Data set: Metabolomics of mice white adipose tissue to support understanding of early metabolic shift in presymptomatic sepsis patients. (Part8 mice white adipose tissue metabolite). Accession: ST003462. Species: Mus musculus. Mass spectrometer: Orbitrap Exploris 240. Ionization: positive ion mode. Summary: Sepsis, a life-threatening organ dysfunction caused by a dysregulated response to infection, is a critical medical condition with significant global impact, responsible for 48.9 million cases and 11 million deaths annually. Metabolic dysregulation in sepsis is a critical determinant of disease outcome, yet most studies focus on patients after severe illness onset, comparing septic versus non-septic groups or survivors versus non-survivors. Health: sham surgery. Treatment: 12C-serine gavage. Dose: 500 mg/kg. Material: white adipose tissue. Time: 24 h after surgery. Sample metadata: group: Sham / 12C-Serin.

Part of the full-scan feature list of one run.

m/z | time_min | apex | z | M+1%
631.393 | 13.34 | 7.9e4 | - | -
229.199 | 13.34 | 5.8e4 | - | -
216.086 | 13.34 | 5.4e4 | - | -
522.753 | 13.34 | 5.3e4 | - | -
143.107 | 13.35 | 6.8e4 | - | -
207.159 | 13.36 | 6.7e4 | - | -
181.987 | 13.36 | 6.6e4 | - | -
237.221 | 13.36 | 6.6e4 | - | -
518.812 | 13.36 | 6.2e4 | - | -
103.075 | 13.37 | 7.0e4 | - | -
157.085 | 13.37 | 5.6e4 | - | -
218.212 | 13.37 | 5.5e4 | - | -
415.211 | 13.38 | 8.4e4 | - | -
496.421 | 13.40 | 3.0e5 | 1 | 30
469.296 | 13.40 | 7.8e4 | - | -
760.463 | 13.40 | 6.9e4 | - | -
311.294 | 13.40 | 6.0e4 | - | -
148.097 | 13.40 | 5.9e4 | - | -
623.387 | 13.41 | 7.4e4 | - | -
431.777 | 13.41 | 7.1e4 | - | -
319.284 | 13.41 | 6.0e4 | - | -
207.138 | 13.41 | 6.0e4 | - | -
454.767 | 13.41 | 5.2e4 | - | -
452.395 | 13.42 | 1.9e5 | - | -
143.070 | 13.42 | 7.4e4 | - | -
203.107 | 13.42 | 7.1e4 | - | -
347.125 | 13.42 | 6.0e4 | - | -
564.359 | 13.43 | 8.3e4 | - | -
88.087 | 13.43 | 6.7e4 | - | -
253.946 | 13.43 | 6.7e4 | - | -
691.350 | 13.43 | 6.0e4 | - | -
200.164 | 13.43 | 5.8e4 | - | -
355.287 | 13.43 | 5.8e4 | - | -
700.426 | 13.43 | 5.5e4 | - | -
656.400 | 13.43 | 5.3e4 | - | -
612.468 | 13.44 | 9.9e4 | - | -
434.852 | 13.44 | 6.3e4 | - | -
114.055 | 13.45 | 6.6e4 | - | -
453.398 | 13.45 | 6.5e4 | - | -
104.071 | 13.45 | 6.5e4 | - | -
481.890 | 13.45 | 5.3e4 | - | -
601.374 | 13.46 | 8.0e4 | - | -
230.890 | 13.46 | 6.3e4 | - | -
288.290 | 13.46 | 5.2e4 | - | -
447.283 | 13.47 | 7.6e4 | - | -
445.288 | 13.47 | 7.2e4 | - | -
469.329 | 13.47 | 7.0e4 | - | -
197.117 | 13.47 | 6.2e4 | - | -
88.039 | 13.47 | 5.4e4 | - | -
365.303 | 13.48 | 6.7e4 | - | -
114.066 | 13.48 | 5.9e4 | - | -
213.185 | 13.48 | 5.8e4 | - | -
328.012 | 13.48 | 5.8e4 | - | -
168.102 | 13.48 | 5.7e4 | - | -
315.253 | 13.48 | 5.4e4 | - | -
297.242 | 13.50 | 8.1e4 | - | -
156.102 | 13.50 | 5.6e4 | - | -
401.262 | 13.50 | 5.4e4 | - | -
664.661 | 13.50 | 5.4e4 | - | -
244.227 | 13.51 | 8.0e4 | - | -
119.086 | 13.51 | 7.4e4 | - | -
422.311 | 13.51 | 7.2e4 | - | -
181.987 | 13.51 | 6.6e4 | - | -
88.022 | 13.51 | 6.5e4 | - | -
502.839 | 13.51 | 5.7e4 | - | -
694.496 | 13.52 | 7.9e4 | - | -
471.795 | 13.52 | 7.1e4 | - | -
543.842 | 13.52 | 7.1e4 | - | -
154.123 | 13.52 | 6.9e4 | - | -
653.406 | 13.52 | 6.7e4 | - | -
67.054 | 13.52 | 6.1e4 | - | -
303.289 | 13.53 | 1.4e5 | - | -
568.442 | 13.53 | 1.2e5 | - | -
508.457 | 13.53 | 7.3e4 | - | -
384.837 | 13.53 | 6.1e4 | - | -
285.206 | 13.53 | 5.6e4 | - | -
93.070 | 13.53 | 5.3e4 | - | -
130.123 | 13.54 | 6.3e4 | - | -
380.337 | 13.54 | 6.0e4 | - | -
619.527 | 13.55 | 8.3e4 | - | -
127.112 | 13.55 | 7.4e4 | - | -
85.101 | 13.55 | 7.2e4 | - | -
684.203 | 13.55 | 7.2e4 | - | -
184.133 | 13.55 | 6.7e4 | - | -
455.288 | 13.55 | 6.6e4 | - | -
554.410 | 13.55 | 6.1e4 | - | -
481.890 | 13.55 | 5.9e4 | - | -
573.358 | 13.55 | 5.8e4 | - | -
427.391 | 13.56 | 1.8e5 | - | -
701.409 | 13.56 | 7.5e4 | - | -
172.170 | 13.56 | 7.4e4 | - | -
150.112 | 13.56 | 6.7e4 | - | -
551.345 | 13.56 | 6.4e4 | - | -
415.211 | 13.56 | 6.3e4 | - | -
522.597 | 13.56 | 5.8e4 | - | -
158.962 | 13.57 | 6.7e4 | - | -
518.812 | 13.57 | 6.2e4 | - | -
193.159 | 13.57 | 5.7e4 | - | -
237.221 | 13.57 | 5.5e4 | - | -
330.008 | 13.57 | 5.5e4 | - | -
221.154 | 13.58 | 6.4e4 | - | -
141.001 | 13.58 | 6.4e4 | - | -
744.453 | 13.58 | 5.9e4 | - | -
245.051 | 13.58 | 5.8e4 | - | -
125.107 | 13.59 | 6.8e4 | - | -
320.920 | 13.59 | 5.4e4 | - | -
213.185 | 13.60 | 7.5e4 | - | -
238.099 | 13.60 | 6.9e4 | - | -
73.969 | 13.60 | 6.8e4 | - | -
135.969 | 13.60 | 6.5e4 | - | -
402.358 | 13.60 | 6.3e4 | - | -
524.416 | 13.62 | 1.0e5 | - | -
601.374 | 13.62 | 7.3e4 | - | -
337.272 | 13.62 | 6.5e4 | - | -
133.961 | 13.62 | 5.3e4 | - | -
703.214 | 13.63 | 9.3e4 | - | -
196.126 | 13.63 | 7.3e4 | - | -
233.175 | 13.63 | 5.7e4 | - | -
187.133 | 13.64 | 7.4e4 | - | -
229.143 | 13.64 | 7.0e4 | - | -
209.138 | 13.64 | 5.5e4 | - | -
365.303 | 13.65 | 6.7e4 | - | -
269.174 | 13.65 | 5.9e4 | - | -
142.123 | 13.65 | 5.3e4 | - | -
702.214 | 13.66 | 1.4e5 | - | -
704.212 | 13.66 | 6.9e4 | - | -
369.384 | 13.66 | 6.1e4 | - | -
135.102 | 13.66 | 5.9e4 | - | -
448.350 | 13.66 | 5.8e4 | - | -
198.149 | 13.66 | 5.6e4 | - | -
716.553 | 13.67 | 9.7e4 | - | -
153.127 | 13.67 | 6.6e4 | - | -
287.269 | 13.67 | 5.9e4 | - | -
272.258 | 13.69 | 7.8e4 | - | -
471.796 | 13.69 | 7.1e4 | - | -
336.326 | 13.69 | 5.9e4 | - | -
97.101 | 13.70 | 8.1e4 | - | -
253.143 | 13.70 | 7.4e4 | - | -
609.881 | 13.70 | 7.4e4 | - | -
388.355 | 13.70 | 7.2e4 | - | -
103.050 | 13.70 | 7.2e4 | - | -
623.388 | 13.70 | 6.7e4 | - | -
215.126 | 13.70 | 6.4e4 | - | -
672.526 | 13.71 | 1.5e5 | 1 | 35
89.964 | 13.71 | 7.9e4 | - | -
253.946 | 13.71 | 6.8e4 | - | -
480.390 | 13.72 | 9.2e4 | - | -
579.361 | 13.72 | 8.6e4 | - | -
125.032 | 13.72 | 7.3e4 | - | -
434.852 | 13.72 | 6.7e4 | - | -
270.279 | 13.74 | 7.5e4 | - | -
513.416 | 13.74 | 6.3e4 | - | -
701.409 | 13.75 | 7.3e4 | - | -
158.118 | 13.75 | 6.6e4 | - | -
180.102 | 13.75 | 6.4e4 | - | -
200.165 | 13.75 | 5.9e4 | - | -
67.054 | 13.75 | 5.8e4 | - | -
313.178 | 13.75 | 5.8e4 | - | -
366.373 | 13.76 | 2.5e5 | 1 | 31
340.394 | 13.76 | 1.2e5 | - | -
154.123 | 13.76 | 8.1e4 | - | -
361.222 | 13.76 | 7.6e4 | - | -
143.070 | 13.76 | 7.1e4 | - | -
448.350 | 13.76 | 6.2e4 | - | -
357.300 | 13.76 | 6.0e4 | - | -
230.890 | 13.76 | 5.9e4 | - | -
804.489 | 13.77 | 8.4e4 | - | -
511.327 | 13.77 | 7.7e4 | - | -
628.499 | 13.78 | 1.9e5 | - | -
103.075 | 13.78 | 6.4e4 | - | -
144.102 | 13.78 | 6.0e4 | - | -
168.102 | 13.78 | 5.6e4 | - | -
477.301 | 13.79 | 8.5e4 | - | -
379.282 | 13.79 | 8.4e4 | - | -
521.828 | 13.79 | 8.2e4 | - | -
376.819 | 13.79 | 5.8e4 | - | -
119.086 | 13.80 | 6.7e4 | - | -
464.431 | 13.80 | 6.7e4 | - | -
587.868 | 13.81 | 9.3e4 | - | -
300.290 | 13.81 | 7.1e4 | - | -
285.206 | 13.81 | 7.1e4 | - | -
380.301 | 13.81 | 5.8e4 | - | -
309.241 | 13.81 | 5.7e4 | - | -
454.767 | 13.81 | 5.2e4 | - | -
237.185 | 13.82 | 6.6e4 | - | -
350.326 | 13.82 | 6.3e4 | - | -
439.379 | 13.82 | 5.8e4 | - | -
491.309 | 13.84 | 8.0e4 | - | -
568.441 | 13.84 | 7.8e4 | - | -
155.047 | 13.84 | 6.7e4 | - | -
103.050 | 13.84 | 6.3e4 | - | -
532.710 | 13.85 | 7.7e4 | - | -
114.055 | 13.85 | 6.6e4 | - | -
584.473 | 13.86 | 2.4e5 | 1 | 36
470.812 | 13.86 | 7.7e4 | - | -
446.802 | 13.86 | 7.1e4 | - | -
106.086 | 13.86 | 6.6e4 | - | -
70.073 | 13.87 | 9.2e4 | - | -
760.463 | 13.87 | 7.2e4 | - | -
218.211 | 13.87 | 5.5e4 | - | -
97.101 | 13.87 | 5.4e4 | - | -
422.311 | 13.88 | 7.5e4 | - | -
267.268 | 13.88 | 7.2e4 | - | -
114.066 | 13.88 | 6.2e4 | - | -
233.175 | 13.88 | 5.9e4 | - | -
372.319 | 13.89 | 7.6e4 | - | -
153.127 | 13.89 | 7.2e4 | - | -
467.301 | 13.89 | 6.9e4 | - | -
237.221 | 13.89 | 6.0e4 | - | -
129.048 | 13.90 | 7.2e4 | - | -
127.112 | 13.90 | 6.4e4 | - | -
540.447 | 13.91 | 2.5e5 | 1 | 38
202.144 | 13.91 | 5.3e4 | - | -
573.358 | 13.92 | 7.0e4 | - | -
285.206 | 13.92 | 7.0e4 | - | -
245.051 | 13.92 | 6.3e4 | - | -
152.969 | 13.92 | 6.2e4 | - | -
158.962 | 13.92 | 5.9e4 | - | -
670.233 | 13.94 | 2.3e5 | 1 | 31
359.352 | 13.94 | 6.0e4 | - | -
288.290 | 13.94 | 5.8e4 | - | -
497.424 | 13.95 | 9.0e4 | - | -
579.361 | 13.95 | 8.4e4 | - | -
503.799 | 13.95 | 7.1e4 | - | -
148.977 | 13.95 | 6.6e4 | - | -
469.296 | 13.95 | 6.3e4 | - | -
343.296 | 13.95 | 6.0e4 | - | -
287.269 | 13.95 | 5.8e4 | - | -
308.295 | 13.96 | 1.0e5 | - | -
633.280 | 13.96 | 7.8e4 | - | -
716.437 | 13.96 | 6.8e4 | - | -
230.183 | 13.96 | 6.8e4 | - | -
181.987 | 13.96 | 6.6e4 | - | -
524.416 | 13.96 | 5.9e4 | - | -
384.838 | 13.96 | 5.9e4 | - | -
570.457 | 13.97 | 8.6e4 | - | -
612.468 | 13.97 | 8.4e4 | - | -
528.768 | 13.97 | 7.6e4 | - | -
609.880 | 13.97 | 6.6e4 | - | -
380.337 | 13.97 | 5.7e4 | - | -
67.054 | 13.97 | 5.5e4 | - | -
148.973 | 13.97 | 5.4e4 | - | -
496.421 | 13.98 | 2.9e5 | - | -
272.258 | 13.98 | 8.1e4 | - | -
347.125 | 13.98 | 8.0e4 | - | -
471.795 | 13.98 | 6.5e4 | - | -
348.311 | 13.98 | 5.9e4 | - | -
215.164 | 13.98 | 5.8e4 | - | -
150.112 | 13.98 | 5.7e4 | - | -
128.964 | 13.98 | 5.4e4 | - | -
533.341 | 13.98 | 5.3e4 | - | -
477.301 | 13.99 | 8.1e4 | - | -
229.143 | 13.99 | 7.2e4 | - | -
315.253 | 13.99 | 6.2e4 | - | -
649.303 | 14.00 | 3.1e5 | 1 | 33
207.174 | 14.00 | 7.2e4 | - | -
376.379 | 14.00 | 6.0e4 | - | -
253.946 | 14.00 | 5.8e4 | - | -
268.227 | 14.00 | 5.5e4 | - | -
632.277 | 14.01 | 2.7e5 | - | -
133.959 | 14.01 | 7.3e4 | - | -
88.022 | 14.01 | 6.8e4 | - | -
518.813 | 14.01 | 6.2e4 | - | -
203.107 | 14.02 | 5.4e4 | - | -
694.496 | 14.03 | 8.1e4 | - | -
380.301 | 14.03 | 7.0e4 | - | -
434.852 | 14.03 | 6.6e4 | - | -
207.159 | 14.03 | 6.2e4 | - | -
230.890 | 14.03 | 5.6e4 | - | -
114.055 | 14.03 | 5.4e4 | - | -
452.395 | 14.04 | 3.7e5 | 1 | 21
326.147 | 14.04 | 8.0e4 | - | -
631.392 | 14.04 | 7.4e4 | - | -
431.777 | 14.04 | 7.4e4 | - | -
73.969 | 14.04 | 6.6e4 | - | -
180.102 | 14.04 | 6.3e4 | - | -
601.374 | 14.06 | 7.1e4 | - | -
141.001 | 14.06 | 6.0e4 | - | -
303.289 | 14.07 | 2.4e5 | - | -
521.829 | 14.07 | 8.0e4 | - | -
320.316 | 14.07 | 7.7e4 | - | -
148.097 | 14.07 | 6.2e4 | - | -
397.272 | 14.07 | 5.4e4 | - | -
352.160 | 14.07 | 5.2e4 | - | -
654.259 | 14.08 | 5.7e5 | 1 | 28
448.350 | 14.08 | 6.2e4 | - | -
522.753 | 14.08 | 6.0e4 | - | -
408.368 | 14.09 | 2.0e5 | - | -
238.099 | 14.09 | 8.4e4 | - | -
391.342 | 14.09 | 8.2e4 | - | -
568.442 | 14.09 | 8.0e4 | - | -
125.032 | 14.09 | 7.8e4 | - | -
225.111 | 14.09 | 6.2e4 | - | -
331.889 | 14.10 | 7.0e4 | - | -
215.126 | 14.10 | 5.3e4 | - | -
347.125 | 14.11 | 8.9e4 | - | -
514.789 | 14.11 | 5.8e4 | - | -
364.342 | 14.12 | 1.6e5 | - | -
420.405 | 14.12 | 7.9e4 | - | -
119.086 | 14.12 | 6.6e4 | - | -
343.296 | 14.12 | 5.4e4 | - | -
347.316 | 14.13 | 1.5e5 | - | -
472.780 | 14.13 | 9.7e4 | - | -
187.096 | 14.13 | 6.8e4 | - | -
297.242 | 14.13 | 6.1e4 | - | -
313.178 | 14.13 | 5.6e4 | - | -
518.369 | 14.14 | 1.0e5 | - | -
257.247 | 14.14 | 7.3e4 | - | -
67.054 | 14.14 | 6.9e4 | - | -
467.301 | 14.14 | 6.2e4 | - | -
207.174 | 14.14 | 6.0e4 | - | -
566.570 | 14.14 | 5.9e4 | - | -
454.767 | 14.14 | 5.8e4 | - | -
513.416 | 14.14 | 5.5e4 | - | -
557.348 | 14.15 | 9.8e4 | - | -
141.001 | 14.15 | 5.6e4 | - | -
297.279 | 14.17 | 1.7e5 | - | -
268.227 | 14.17 | 7.4e4 | - | -
135.102 | 14.17 | 6.5e4 | - | -
551.346 | 14.18 | 7.4e4 | - | -
524.415 | 14.18 | 7.2e4 | - | -
760.463 | 14.18 | 6.6e4 | - | -
308.279 | 14.18 | 6.5e4 | - | -
469.329 | 14.18 | 6.1e4 | - | -
196.126 | 14.18 | 5.8e4 | - | -
319.284 | 14.19 | 7.0e4 | - | -
380.337 | 14.19 | 6.8e4 | - | -
130.123 | 14.19 | 5.4e4 | - | -
215.164 | 14.19 | 5.2e4 | - | -
350.326 | 14.20 | 7.0e4 | - | -
199.133 | 14.21 | 7.1e4 | - | -
106.086 | 14.21 | 7.0e4 | - | -
158.118 | 14.21 | 6.1e4 | - | -
672.411 | 14.21 | 6.0e4 | - | -
245.051 | 14.21 | 5.5e4 | - | -
185.154 | 14.22 | 6.9e4 | - | -
143.107 | 14.22 | 6.8e4 | - | -
615.455 | 14.22 | 6.4e4 | - | -
471.796 | 14.22 | 6.0e4 | - | -
434.852 | 14.22 | 5.8e4 | - | -
330.008 | 14.22 | 5.2e4 | - | -
565.855 | 14.23 | 8.9e4 | - | -
554.410 | 14.23 | 8.4e4 | - | -
549.455 | 14.23 | 8.1e4 | - | -
150.112 | 14.23 | 7.8e4 | - | -
563.466 | 14.23 | 6.1e4 | - | -
336.311 | 14.23 | 5.5e4 | - | -
609.880 | 14.24 | 5.6e4 | - | -
104.071 | 14.24 | 5.5e4 | - | -
148.097 | 14.24 | 5.4e4 | - | -
300.290 | 14.25 | 6.9e4 | - | -
129.048 | 14.25 | 6.6e4 | - | -
184.144 | 14.25 | 6.5e4 | - | -
328.012 | 14.25 | 5.9e4 | - | -
129.091 | 14.25 | 5.8e4 | - | -
571.430 | 14.26 | 6.5e4 | - | -
701.409 | 14.26 | 6.4e4 | - | -
489.315 | 14.26 | 6.3e4 | - | -
287.269 | 14.26 | 6.1e4 | - | -
187.096 | 14.26 | 5.4e4 | - | -
548.452 | 14.28 | 1.9e5 | - | -
258.214 | 14.28 | 8.3e4 | - | -
327.078 | 14.28 | 7.4e4 | - | -
160.982 | 14.28 | 5.7e4 | - | -
127.075 | 14.29 | 8.1e4 | - | -
422.311 | 14.29 | 7.7e4 | - | -
225.185 | 14.29 | 7.0e4 | - | -
119.086 | 14.29 | 6.2e4 | - | -
135.102 | 14.29 | 6.1e4 | - | -
215.126 | 14.29 | 6.1e4 | - | -
267.158 | 14.29 | 5.7e4 | - | -
376.820 | 14.30 | 5.5e4 | - | -
631.392 | 14.31 | 8.1e4 | - | -
97.101 | 14.31 | 6.8e4 | - | -
207.174 | 14.31 | 6.4e4 | - | -
133.960 | 14.31 | 6.0e4 | - | -
237.221 | 14.31 | 5.7e4 | - | -
155.070 | 14.31 | 5.1e4 | - | -
103.050 | 14.32 | 7.4e4 | - | -
184.133 | 14.32 | 6.2e4 | - | -
313.177 | 14.32 | 5.3e4 | - | -
88.039 | 14.33 | 6.8e4 | - | -
516.426 | 14.33 | 5.6e4 | - | -
653.407 | 14.34 | 7.0e4 | - | -
73.969 | 14.34 | 6.0e4 | - | -
700.427 | 14.34 | 5.4e4 | - | -
617.385 | 14.35 | 7.0e4 | - | -
760.463 | 14.35 | 6.4e4 | - | -
148.977 | 14.35 | 5.9e4 | - | -
144.102 | 14.36 | 5.3e4 | - | -
158.962 | 14.37 | 7.1e4 | - | -
528.768 | 14.37 | 6.2e4 | - | -
113.096 | 14.38 | 7.3e4 | - | -
154.123 | 14.38 | 6.4e4 | - | -
417.336 | 14.38 | 6.0e4 | - | -
513.416 | 14.38 | 5.9e4 | - | -
285.206 | 14.38 | 5.8e4 | - | -
591.496 | 14.38 | 5.8e4 | - | -
647.559 | 14.38 | 5.7e4 | - | -
556.442 | 14.38 | 5.3e4 | - | -
